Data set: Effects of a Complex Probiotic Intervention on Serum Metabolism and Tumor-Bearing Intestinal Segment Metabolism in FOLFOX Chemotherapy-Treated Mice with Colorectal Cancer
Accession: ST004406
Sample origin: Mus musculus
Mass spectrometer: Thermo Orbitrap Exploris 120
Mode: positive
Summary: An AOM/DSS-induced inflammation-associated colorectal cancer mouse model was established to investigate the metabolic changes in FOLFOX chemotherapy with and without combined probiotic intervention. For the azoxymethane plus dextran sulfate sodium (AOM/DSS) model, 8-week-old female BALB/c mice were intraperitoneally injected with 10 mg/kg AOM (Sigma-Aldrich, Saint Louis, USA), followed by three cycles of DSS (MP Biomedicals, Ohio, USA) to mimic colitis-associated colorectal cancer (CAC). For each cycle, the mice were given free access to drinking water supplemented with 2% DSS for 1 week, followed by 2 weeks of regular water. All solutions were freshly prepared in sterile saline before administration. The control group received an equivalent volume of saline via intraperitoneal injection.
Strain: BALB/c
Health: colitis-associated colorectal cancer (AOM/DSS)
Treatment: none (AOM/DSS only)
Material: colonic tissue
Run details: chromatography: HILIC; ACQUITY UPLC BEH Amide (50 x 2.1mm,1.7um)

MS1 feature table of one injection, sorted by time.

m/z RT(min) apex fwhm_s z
468.368 1.90 2.0e6 3 1
788.543 1.90 1.5e6 4 1
560.407 1.90 1.5e6 3 -
466.351 1.90 1.4e6 3 -
550.422 1.90 1.3e6 3 -
558.390 1.90 1.2e6 3 1
314.232 1.90 7.4e5 4 -
142.035 1.90 6.8e5 8 -
227.139 1.90 3.0e5 4 -
237.123 1.91 2.7e6 3 -
353.232 1.91 2.5e6 3 1
314.145 1.91 1.9e6 3 -
732.393 1.91 1.8e6 3 -
678.347 1.91 1.5e6 3 -
1019.700 1.91 1.1e6 2 -
542.321 1.91 8.1e5 2 -
380.131 1.91 4.6e5 12 -
188.175 1.91 3.8e5 11 -
335.221 1.91 3.6e5 5 -
554.393 1.92 2.4e6 3 -
933.628 1.92 2.1e6 3 -
138.043 1.92 2.0e6 4 -
327.141 1.92 1.4e6 3 -
302.207 1.92 1.3e6 4 -
342.177 1.92 1.0e6 3 -
124.086 1.92 6.8e5 3 -
312.216 1.92 6.8e5 3 -
119.035 1.92 3.1e5 3 -
502.292 1.93 1.3e6 3 -
1031.735 1.93 5.9e5 3 -
566.427 1.95 2.6e6 3 -
504.307 1.95 1.9e6 3 -
798.439 1.95 1.7e6 3 -
127.095 1.95 1.5e6 3 -
946.669 1.95 1.1e6 5 -
332.096 1.95 8.8e5 5 -
520.278 1.95 7.0e5 3 -
972.684 1.95 4.7e5 4 -
120.102 1.95 4.6e5 36 -
267.133 1.96 2.0e6 4 -
285.082 1.96 7.7e5 3 -
295.165 1.96 5.1e5 8 -
544.316 1.97 2.8e6 3 -
217.154 1.97 2.0e6 3 -
478.291 1.97 1.9e6 2 -
772.420 1.97 1.7e6 3 -
516.340 1.97 1.5e6 3 -
919.651 1.97 1.4e6 2 -
485.234 1.97 5.1e5 4 -
301.683 1.97 3.8e5 3 -
170.117 1.97 2.2e5 5 -
492.344 1.98 2.1e6 3 -
736.424 1.98 2.0e6 2 -
540.412 1.98 1.9e6 3 -
973.693 1.98 1.5e6 3 1
560.337 1.98 1.3e6 3 -
722.374 1.98 1.1e6 2 -
120.591 1.98 1.1e6 3 -
275.142 1.98 1.1e6 5 -
971.679 1.98 8.6e5 5 -
377.146 1.98 3.6e5 3 -
933.668 1.99 2.6e6 2 1
945.667 1.99 2.4e6 5 -
919.609 1.99 1.2e6 5 -
476.274 1.99 9.3e5 3 -
349.096 1.99 9.2e5 4 -
756.392 1.99 6.9e5 3 -
903.618 1.99 6.4e5 3 -
448.317 1.99 5.6e5 3 -
288.216 2.00 2.5e6 3 -
412.305 2.00 2.3e6 3 -
452.277 2.00 2.0e6 3 -
538.386 2.00 1.1e6 3 -
402.321 2.00 5.8e5 2 -
358.259 2.00 3.6e5 4 -
183.061 2.00 2.7e5 7 -
905.635 2.01 2.4e6 3 -
907.649 2.01 1.1e6 2 -
474.297 2.01 7.7e5 2 -
486.293 2.01 6.5e5 2 -
706.587 2.01 3.0e5 3 -
810.600 2.01 2.9e5 3 -
650.395 2.01 2.9e5 7 -
307.020 2.01 2.6e5 6 -
742.537 2.01 2.1e5 4 -
570.458 2.01 2.1e5 5 -
271.140 2.01 2.0e5 3 -
786.600 2.01 2.0e5 3 -
285.098 2.01 1.8e5 7 -
815.694 2.01 1.8e5 3 -
269.068 2.01 1.7e5 5 -
313.123 2.01 1.6e5 5 -
554.417 2.02 1.5e6 3 -
422.303 2.02 1.4e6 3 1
289.150 2.02 1.1e6 3 -
730.375 2.02 7.8e5 3 1
901.601 2.02 6.6e5 3 -
484.277 2.02 5.5e5 3 -
402.205 2.02 5.3e5 3 -
522.302 2.02 5.1e5 2 -
357.117 2.02 3.4e5 3 -
196.080 2.02 2.9e5 3 -
762.596 2.02 2.1e5 3 -
210.076 2.02 2.1e5 12 -
526.430 2.02 2.1e5 7 -
741.529 2.02 2.1e5 3 -
536.372 2.02 2.0e5 5 -
736.574 2.02 1.8e5 4 -
139.123 2.02 1.6e5 30 -
228.196 2.02 1.5e5 20 -
240.102 2.03 2.9e6 4 1
552.402 2.03 8.2e5 3 -
500.251 2.03 5.5e5 3 -
538.349 2.03 3.6e5 3 -
672.408 2.03 2.5e5 8 2
169.076 2.03 1.8e5 14 -
332.218 2.04 2.0e6 5 1
510.355 2.04 7.7e5 5 -
128.143 2.04 7.4e5 22 -
286.201 2.04 5.0e5 5 -
382.147 2.04 4.0e5 7 -
534.319 2.04 3.6e5 4 -
374.229 2.04 3.6e5 3 -
354.200 2.04 3.0e5 3 -
404.142 2.04 2.9e5 10 -
199.107 2.04 2.9e5 13 -
242.124 2.04 2.8e5 8 -
357.188 2.04 2.3e5 13 -
370.173 2.04 2.3e5 3 -
174.102 2.04 2.2e5 11 -
368.153 2.04 2.0e5 3 -
171.055 2.04 1.8e5 10 -
212.092 2.04 1.8e5 9 -
479.228 2.04 1.6e5 3 -
165.102 2.04 1.5e5 31 -
526.386 2.06 2.0e6 3 1
198.062 2.06 1.0e6 4 -
393.224 2.06 9.4e5 3 1
97.076 2.06 6.3e5 33 -
162.066 2.06 4.0e5 17 -
172.083 2.06 3.7e5 5 -
214.118 2.06 3.4e5 11 -
110.071 2.06 2.5e5 21 -
113.071 2.06 2.5e5 21 -
100.112 2.06 1.8e5 20 -
351.078 2.06 1.6e5 7 -
416.301 2.06 1.5e5 6 -
83.060 2.07 2.3e6 30 1
512.371 2.07 1.5e6 2 -
70.029 2.07 7.5e5 19 -
107.049 2.07 6.4e5 32 -
392.022 2.07 4.8e5 9 -
376.047 2.07 3.6e5 9 -
374.290 2.07 3.3e5 3 -
164.082 2.07 2.1e5 26 -
694.422 2.07 1.9e5 11 -
313.052 2.07 1.8e5 8 -
81.045 2.07 1.7e5 28 -
540.366 2.08 8.6e5 3 -
88.050 2.08 4.5e5 29 -
382.258 2.08 3.4e5 3 -
178.071 2.08 2.8e5 30 -
179.081 2.08 1.7e5 14 -
344.243 2.09 1.4e6 3 -
383.327 2.09 3.4e5 3 -
104.992 2.09 3.1e5 7 -
200.996 2.09 2.3e5 9 -
160.133 2.10 2.0e6 3 1
310.174 2.10 1.3e6 3 -
326.148 2.10 1.0e6 3 -
213.160 2.10 5.1e5 3 -
120.055 2.10 3.6e5 19 -
457.204 2.10 3.2e5 3 -
185.165 2.10 2.6e5 3 -
370.259 2.10 2.2e5 4 -
345.177 2.10 1.6e5 7 -
349.096 2.11 1.8e6 3 1
127.098 2.11 1.1e6 3 -
152.057 2.11 6.3e5 5 -
273.048 2.11 4.9e5 4 -
257.074 2.11 3.0e5 4 -
101.107 2.11 2.5e5 18 -
367.159 2.11 2.2e5 5 -
177.066 2.11 1.5e5 23 -
281.149 2.12 1.2e6 3 1
426.321 2.12 9.5e5 3 1
293.059 2.12 7.0e5 4 -
335.222 2.12 5.3e5 3 -
409.199 2.12 4.5e5 3 -
512.335 2.12 4.5e5 4 -
317.211 2.12 3.5e5 3 -
146.092 2.12 3.2e5 15 -
216.113 2.12 2.3e5 3 -
125.071 2.12 2.2e5 21 -
716.435 2.12 1.7e5 10 2
331.015 2.12 1.6e5 3 -
315.041 2.12 1.6e5 6 -
342.239 2.13 8.9e5 4 1
129.066 2.13 3.4e5 20 -
99.055 2.13 3.4e5 31 -
